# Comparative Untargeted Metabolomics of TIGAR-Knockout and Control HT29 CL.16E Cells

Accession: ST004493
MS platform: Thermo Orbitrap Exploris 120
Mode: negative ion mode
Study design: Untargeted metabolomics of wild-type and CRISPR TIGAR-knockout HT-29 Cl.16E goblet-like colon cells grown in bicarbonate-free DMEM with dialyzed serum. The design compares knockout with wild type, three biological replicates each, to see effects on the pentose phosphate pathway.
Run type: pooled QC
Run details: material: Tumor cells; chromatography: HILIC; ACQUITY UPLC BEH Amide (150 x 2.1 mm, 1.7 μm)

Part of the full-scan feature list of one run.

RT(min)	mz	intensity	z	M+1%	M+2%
5.94	196.8948	2.4e6	-	-	-
5.94	439.0854	9.8e5	1	16	-
5.94	114.9363	5.4e5	-	-	-
5.94	310.9298	4.1e5	-	-	-
5.95	191.0197	1.7e6	-	-	-
5.95	71.0138	8.2e5	-	-	-
5.95	98.9559	7.4e5	-	-	-
5.95	194.9465	1.9e6	-	-	-
5.95	198.9833	6.2e5	-	-	-
5.98	392.8567	6.5e5	-	-	-
5.98	136.9645	1.9e6	-	-	-
5.98	191.0197	1.7e6	-	-	-
5.98	196.9943	7.6e5	-	-	-
5.98	198.9832	6.3e5	-	-	-
5.98	114.9363	4.6e5	-	-	-
5.98	172.9579	1.3e6	-	-	-
5.99	505.9884	2.1e6	1	12	-
5.99	234.9414	7.1e5	-	-	-
5.99	375.8457	4.6e5	-	-	-
6.01	191.0197	1.8e6	-	-	-
6.01	348.9019	7.8e5	-	-	-
6.02	71.0138	8.5e5	-	-	-
6.02	182.9592	5.1e5	-	-	-
6.03	198.9833	6.5e5	-	-	-
6.03	78.9583	4.7e5	-	-	-
6.03	121.0138	4.2e5	-	-	-
6.04	330.8923	7.5e5	-	-	-
6.04	434.8131	7.0e5	-	-	-
6.04	352.8488	6.3e5	-	-	-
6.04	374.8462	2.5e6	-	-	-
6.04	77.9696	5.9e5	-	-	-
6.04	353.1996	5.7e5	-	-	-
6.05	174.9374	3.8e6	-	-	-
6.05	121.0295	6.4e5	-	-	-
6.05	114.9363	5.3e5	-	-	-
6.05	121.0138	4.5e5	-	-	-
6.05	164.9550	3.1e6	-	-	-
6.05	112.9611	2.8e6	-	-	-
6.05	252.9990	4.4e5	-	-	-
6.05	276.8950	4.2e5	-	-	-
6.05	78.9668	4.1e5	-	-	-
6.06	198.9833	6.9e5	-	-	-
6.06	191.0197	1.6e6	-	-	-
6.07	91.0400	1.8e6	-	-	-
6.07	165.0193	7.9e5	-	-	-
6.07	198.9833	6.4e5	-	-	-
6.08	154.9474	1.9e6	-	-	-
6.08	112.9611	2.9e6	-	-	-
6.08	98.9559	9.1e5	-	-	-
6.09	313.9238	5.8e5	-	-	-
6.10	116.9285	1.5e6	-	-	-
6.11	154.9751	7.3e5	-	-	-
6.12	172.9579	1.6e6	-	-	-
6.12	192.9114	6.6e5	-	-	-
6.12	214.9419	6.4e5	-	-	-
6.12	482.9610	4.7e5	-	-	-
6.12	191.0197	1.8e6	-	-	-
6.12	136.9645	1.0e6	-	-	-
6.12	198.9833	6.8e5	-	-	-
6.13	196.8949	2.2e6	-	-	-
6.13	436.2120	6.7e5	-	-	-
6.13	82.9541	5.2e5	-	-	-
6.14	91.0400	1.7e6	-	-	-
6.15	662.3792	1.0e6	-	-	-
6.15	280.0357	9.4e5	-	-	-
6.15	168.0431	6.2e5	-	-	-
6.15	182.0588	1.6e6	1	7	-
6.15	71.0138	8.4e5	-	-	-
6.15	198.9833	6.5e5	-	-	-
6.15	503.9726	4.4e5	-	-	-
6.16	112.9612	2.8e6	-	-	-
6.16	244.0592	5.3e5	-	-	-
6.17	136.9645	8.2e5	-	-	-
6.18	191.0197	2.1e6	-	-	-
6.18	549.2959	2.1e6	-	-	-
6.18	71.0138	8.3e5	-	-	-
6.18	198.9833	8.1e5	-	-	-
6.18	182.9587	5.1e5	-	-	-
6.18	232.9525	4.6e5	-	-	-
6.19	154.9474	2.1e6	-	-	-
6.19	176.9437	5.0e5	-	-	-
6.20	176.8953	5.7e5	-	-	-
6.21	172.9579	1.9e6	-	-	-
6.21	121.0139	4.4e5	-	-	-
6.22	198.9833	7.4e5	-	-	-
6.23	154.9474	2.6e6	-	-	-
6.23	298.9129	8.6e5	-	-	-
6.23	550.2995	6.0e5	-	-	-
6.24	91.0400	1.8e6	-	-	-
6.24	95.9802	1.4e6	-	-	-
6.24	176.9438	5.1e5	-	-	-
6.25	266.1513	7.3e5	-	-	-
6.25	397.2261	4.3e5	-	-	-
6.25	334.8797	4.4e5	-	-	-
6.26	172.9579	1.8e6	-	-	-
6.27	253.9144	4.2e5	-	-	-
6.28	164.9550	3.2e6	-	-	-
6.28	154.9474	2.5e6	-	-	-
6.28	182.9590	4.6e5	-	-	-
6.28	172.9579	2.2e6	-	-	-
6.28	196.9943	1.0e6	-	-	-
6.28	198.9833	8.4e5	-	-	-
6.30	191.0197	1.6e6	-	-	-
6.30	132.9963	5.8e5	-	-	-
6.30	252.9149	3.1e6	-	-	-
6.30	325.1843	1.8e6	-	-	-
6.30	116.9285	1.7e6	-	-	-
6.30	198.9832	7.4e5	-	-	-
6.30	175.9465	7.2e5	-	-	-
6.30	434.8131	5.1e5	-	-	-
6.30	121.0138	4.4e5	-	-	-
6.31	136.9645	1.9e6	-	-	-
6.33	176.9437	4.6e5	-	-	-
6.34	198.9833	8.6e5	-	-	-
6.34	136.9646	3.4e6	1	3	-
6.34	154.9476	2.8e6	-	-	-
6.34	95.9802	1.4e6	-	-	-
6.34	339.1992	1.3e6	-	-	-
6.35	191.0197	1.9e6	-	-	-
6.35	182.9587	5.3e5	-	-	-
6.37	174.9375	2.8e6	-	-	-
6.37	196.8948	1.4e6	-	-	-
6.37	293.1795	4.5e5	-	-	-
6.37	176.9437	4.5e5	-	-	-
6.38	154.9476	2.7e6	-	-	-
6.38	95.9802	1.5e6	-	-	-
6.38	198.9833	8.2e5	-	-	-
6.38	182.9588	5.5e5	-	-	-
6.38	182.9596	4.4e5	-	-	-
6.39	176.9437	4.3e5	-	-	-
6.39	172.9579	2.5e6	-	-	-
6.39	78.9668	5.1e5	-	-	-
6.39	71.0138	9.2e5	-	-	-
6.41	114.9363	5.4e5	-	-	-
6.42	174.9375	2.3e6	-	-	-
6.42	182.9675	9.1e5	-	-	-
6.42	182.9704	4.9e5	-	-	-
6.42	116.9286	1.6e6	-	-	-
6.43	172.9579	2.7e6	-	-	-
6.43	196.8948	1.1e6	-	-	-
6.43	176.9438	4.5e5	-	-	-
6.44	121.0138	4.4e5	-	-	-
6.44	112.9611	2.9e6	-	-	-
6.45	297.1530	7.6e5	-	-	-
6.45	136.9645	1.8e6	-	-	-
6.45	202.0788	1.7e6	-	-	-
6.45	198.9833	9.8e5	-	-	-
6.45	105.9360	6.0e5	-	-	-
6.46	174.9375	2.3e6	-	-	-
6.46	154.9474	3.4e6	-	-	-
6.46	172.9582	2.2e6	-	-	-
6.47	172.9579	2.9e6	-	-	-
6.47	175.9465	8.0e5	-	-	-
6.47	309.1742	5.7e5	-	-	-
6.47	182.9589	5.5e5	-	-	-
6.48	196.8948	1.2e6	-	-	-
6.49	123.9021	9.5e5	-	-	-
6.49	176.9438	5.6e5	-	-	-
6.50	198.9833	8.3e5	-	-	-
6.50	182.9592	4.8e5	-	-	-
6.51	198.9833	9.5e5	-	-	-
6.51	121.0138	4.7e5	-	-	-
6.53	182.9670	1.2e6	-	-	-
6.53	94.9823	4.1e5	-	-	-
6.53	136.9645	1.4e6	-	-	-
6.53	91.0221	7.8e5	-	-	-
6.53	176.8953	6.8e5	-	-	-
6.54	196.9943	1.4e6	-	-	-
6.54	154.9474	3.5e6	-	-	-
6.55	164.9550	3.3e6	-	-	-
6.56	432.8241	5.5e5	-	-	-
6.56	191.0197	1.8e6	-	-	-
6.56	313.8907	1.6e6	-	-	-
6.56	363.6838	8.0e5	-	-	-
6.57	71.0138	9.6e5	-	-	-
6.57	176.9438	4.9e5	-	-	-
6.58	136.9645	1.1e6	-	-	-
6.58	116.9285	1.7e6	-	-	-
6.58	78.9668	4.2e5	-	-	-
6.59	154.9474	4.1e6	-	-	-
6.59	191.0197	1.6e6	-	-	-
6.59	130.9312	6.7e5	-	-	-
6.61	196.9943	1.6e6	-	-	-
6.61	198.9833	8.4e5	-	-	-
6.61	114.9363	5.8e5	-	-	-
6.61	116.9285	1.9e6	-	-	-
6.61	196.8948	1.0e6	-	-	-
6.61	176.9438	5.0e5	-	-	-
6.62	154.9474	4.5e6	-	-	-
6.62	176.8953	8.0e5	-	-	-
6.63	172.9581	3.1e6	-	-	-
6.64	95.9802	1.6e6	-	-	-
6.64	116.9285	1.8e6	-	-	-
6.64	196.9943	1.5e6	-	-	-
6.64	88.9880	1.0e6	-	-	-
6.65	235.9133	2.8e6	-	-	-
6.65	191.0197	1.6e6	-	-	-
6.65	408.8783	9.8e5	-	-	-
6.65	182.9592	5.2e5	-	-	-
6.65	121.0139	4.6e5	-	-	-
6.66	176.9438	4.8e5	-	-	-
6.67	136.9645	7.5e5	-	-	-
6.67	77.9696	7.6e5	-	-	-
6.67	133.0143	5.5e5	-	-	-
6.68	121.0138	4.7e5	-	-	-
6.68	163.9613	4.3e5	-	-	-
6.69	156.9363	5.8e5	-	-	-
6.70	95.9802	1.6e6	-	-	-
6.70	121.0138	4.3e5	-	-	-
6.71	154.9474	4.5e6	-	-	-
6.71	236.9179	5.9e5	-	-	-
6.72	311.1687	2.0e6	-	-	-
6.72	123.9021	9.5e5	-	-	-
6.72	198.9833	8.5e5	-	-	-
6.72	174.9375	1.4e6	-	-	-
6.72	78.9668	4.4e5	-	-	-
6.72	176.9359	4.4e5	-	-	-
6.73	112.9611	2.9e6	-	-	-
6.73	254.9211	6.2e5	-	-	-
6.73	182.9590	4.9e5	-	-	-
6.73	121.0138	4.4e5	-	-	-
6.74	164.9550	3.3e6	-	-	-
6.75	136.9645	6.8e5	-	-	-
6.75	196.9943	1.8e6	-	-	-
6.75	176.9438	5.1e5	-	-	-
6.76	191.0197	1.9e6	-	-	-
6.76	236.9105	1.9e6	-	-	-
6.76	336.9275	1.4e6	-	-	-
6.76	314.8880	1.1e6	-	-	-
6.76	114.9582	1.0e6	-	-	-
6.76	330.9017	2.3e6	-	-	-
6.76	121.0139	4.9e5	-	-	-
6.76	78.9668	4.5e5	-	-	-
6.77	89.0244	2.1e6	-	-	-
6.77	198.9833	8.8e5	-	-	-
6.77	77.9696	6.7e5	-	-	-
6.77	373.8566	7.1e5	-	-	-
6.79	154.9474	5.0e6	-	-	-
6.79	116.9286	1.9e6	-	-	-
6.79	191.0197	1.7e6	-	-	-
6.79	331.9013	4.7e5	-	-	-
6.79	78.9668	4.6e5	-	-	-
6.80	172.9581	4.0e6	-	-	-
6.81	195.9058	2.1e6	-	-	-
6.81	175.9465	7.7e5	-	-	-
6.81	182.9590	5.4e5	-	-	-
6.81	295.8801	1.0e6	-	-	-
6.81	94.9794	7.4e5	-	-	-
6.81	164.9550	3.1e6	-	-	-
6.81	176.9359	4.6e5	-	-	-
6.82	71.0138	9.2e5	-	-	-
6.82	111.0088	6.7e5	-	-	-
6.82	468.8454	4.4e5	-	-	-
6.82	198.9833	8.5e5	-	-	-
6.82	89.0428	7.7e5	-	-	-
6.84	78.9668	4.1e5	-	-	-
6.84	95.9802	1.4e6	-	-	-
6.85	91.0221	8.5e5	-	-	-
6.86	164.9550	3.4e6	-	-	-
6.86	196.9943	2.2e6	-	-	-
6.86	253.9239	8.5e5	-	-	-
6.87	91.0400	1.9e6	-	-	-
6.87	191.0197	1.8e6	-	-	-
6.88	390.8677	2.1e6	-	-	-
6.88	198.9833	7.3e5	-	-	-
6.88	374.8541	4.9e5	-	-	-
6.89	191.0197	1.9e6	-	-	-
6.89	176.9438	5.8e5	-	-	-
6.90	372.8571	3.2e6	-	-	-
6.90	258.9501	3.1e6	-	-	-
6.90	123.9021	8.9e5	-	-	-
6.90	318.9169	5.7e5	-	-	-
6.90	182.9590	4.5e5	-	-	-
6.91	116.9286	2.0e6	-	-	-
6.91	95.9802	1.8e6	-	-	-
6.91	198.9833	8.1e5	-	-	-
6.91	114.9363	5.3e5	-	-	-
6.92	175.9465	7.5e5	-	-	-
6.92	486.8560	4.7e5	-	-	-
6.92	372.9478	4.1e5	-	-	-
6.93	202.0788	1.5e6	-	-	-
6.93	450.8347	5.0e5	-	-	-
6.94	196.9943	2.1e6	1	5	-
6.94	96.9696	5.0e6	-	-	-
6.94	182.9591	5.8e5	-	-	-
6.95	116.9286	2.1e6	-	-	-
6.95	71.0138	8.8e5	-	-	-
6.95	192.9114	8.3e5	-	-	-
6.95	77.9696	7.6e5	-	-	-
6.95	155.9469	7.4e5	-	-	-
6.95	296.8773	6.7e5	-	-	-
6.95	177.9031	5.0e5	-	-	-
6.96	174.9546	5.0e5	-	-	-
6.97	272.8832	3.0e6	-	-	-
6.97	195.9058	2.1e6	-	-	-
6.97	95.9802	1.7e6	-	-	-
6.97	273.8909	6.0e5	-	-	-
6.97	391.8672	5.4e5	-	-	-
6.97	176.9438	5.2e5	-	-	-
6.98	176.8953	8.2e5	-	-	-
6.98	336.8984	7.5e5	-	-	-
6.98	182.9694	5.2e5	-	-	-
6.98	135.9451	4.2e5	-	-	-
6.99	116.9285	2.2e6	-	-	-
6.99	191.0197	1.7e6	-	-	-
6.99	273.8832	7.1e5	-	-	-
6.99	121.0138	4.6e5	-	-	-
6.99	182.9597	4.4e5	-	-	-
6.99	130.9312	7.6e5	-	-	-
6.99	91.0220	8.3e5	-	-	-
6.99	255.8804	4.9e5	-	-	-
6.99	78.9668	4.7e5	-	-	-
6.99	196.9027	4.1e5	-	-	-
7.01	121.0138	5.1e5	-	-	-
7.01	91.0220	7.1e5	-	-	-
7.01	130.9312	6.6e5	-	-	-
7.01	182.9590	4.6e5	-	-	-
7.02	164.9550	3.3e6	-	-	-
7.03	198.9833	7.5e5	-	-	-
7.04	121.0138	4.9e5	-	-	-
7.04	343.9941	4.5e5	-	-	-
7.04	88.9880	1.2e6	-	-	-
7.04	71.0138	8.7e5	-	-	-
7.05	175.9465	6.1e5	-	-	-
7.08	78.9668	4.7e5	-	-	-
7.08	191.0197	1.4e6	-	-	-
7.08	91.0221	8.1e5	-	-	-
7.08	95.9801	1.8e6	-	-	-
7.09	121.0138	5.3e5	-	-	-
7.09	173.9575	8.1e5	-	-	-
7.09	78.9668	4.6e5	-	-	-
7.10	182.9590	5.6e5	-	-	-
7.10	77.9696	8.3e5	-	-	-
7.11	116.9287	2.4e6	-	-	-
7.11	176.8952	7.3e5	-	-	-
7.12	178.9837	9.0e5	-	-	-
7.13	95.9802	1.7e6	-	-	-
7.13	121.0138	4.5e5	-	-	-
7.14	116.9285	2.3e6	-	-	-
7.14	71.0138	8.8e5	-	-	-
7.14	182.9592	4.7e5	-	-	-
7.15	96.9601	3.5e6	-	-	-
7.15	191.0197	1.6e6	-	-	-
7.15	196.9943	2.9e6	-	-	-
7.16	116.9286	2.2e6	-	-	-
7.16	182.9683	5.9e5	-	-	-
7.16	396.8646	4.5e5	-	-	-
7.16	311.2229	4.3e5	-	-	-
7.17	178.9837	8.0e5	-	-	-
7.17	96.9601	3.2e6	-	-	-
7.17	88.9880	1.1e6	-	-	-
7.18	593.1301	5.2e5	-	-	-
7.19	96.9601	2.9e6	-	-	-
7.19	95.9802	1.7e6	-	-	-
7.19	191.0197	1.6e6	-	-	-
7.20	196.9943	2.7e6	-	-	-
7.20	313.2385	1.3e6	-	-	-
7.20	178.9837	8.4e5	-	-	-
7.20	89.0244	2.1e6	-	-	-
7.20	71.0138	9.7e5	-	-	-
7.21	121.0138	4.8e5	-	-	-
7.22	96.9601	2.9e6	-	-	-
7.22	116.9285	2.3e6	-	-	-
7.22	401.0873	9.1e5	1	37	-
7.23	116.9285	2.0e6	-	-	-
7.23	176.8953	8.6e5	-	-	-
7.24	121.0139	4.7e5	-	-	-
7.24	191.0197	1.5e6	-	-	-
7.25	164.9550	3.5e6	-	-	-
7.26	293.8911	6.7e5	-	-	-
7.26	208.0649	6.6e5	-	-	-
7.26	111.0088	6.1e5	-	-	-
7.26	178.9837	1.0e6	-	-	-
7.26	120.0166	8.2e5	-	-	-
7.27	78.9668	5.2e5	-	-	-
7.27	116.9287	2.1e6	-	-	-
7.28	112.9611	2.8e6	-	-	-
7.28	205.1598	6.3e5	-	-	-
7.30	116.9287	1.7e6	-	-	-
7.30	71.0138	9.1e5	-	-	-
7.30	95.9802	1.5e6	-	-	-
7.31	196.9943	3.1e6	-	-	-
7.32	78.9668	5.6e5	-	-	-
7.32	334.9385	1.2e6	-	-	-
7.32	173.9575	9.0e5	-	-	-
7.33	95.9801	1.7e6	-	-	-
7.33	155.9469	1.2e6	-	-	-
7.34	232.9247	4.0e6	-	-	-
7.34	191.0197	1.2e6	-	-	-
7.34	71.0138	1.0e6	-	-	-
7.34	236.9528	6.4e5	-	-	-
7.34	121.0139	5.2e5	-	-	-
7.35	91.0221	8.2e5	-	-	-
7.36	232.9247	4.3e6	-	-	-
7.36	95.9802	1.6e6	-	-	-
7.36	191.0197	1.3e6	-	-	-
7.36	176.8952	6.6e5	-	-	-
7.36	208.9346	7.0e5	-	-	-
7.36	78.9668	5.6e5	-	-	-
7.38	196.9943	3.3e6	-	-	-
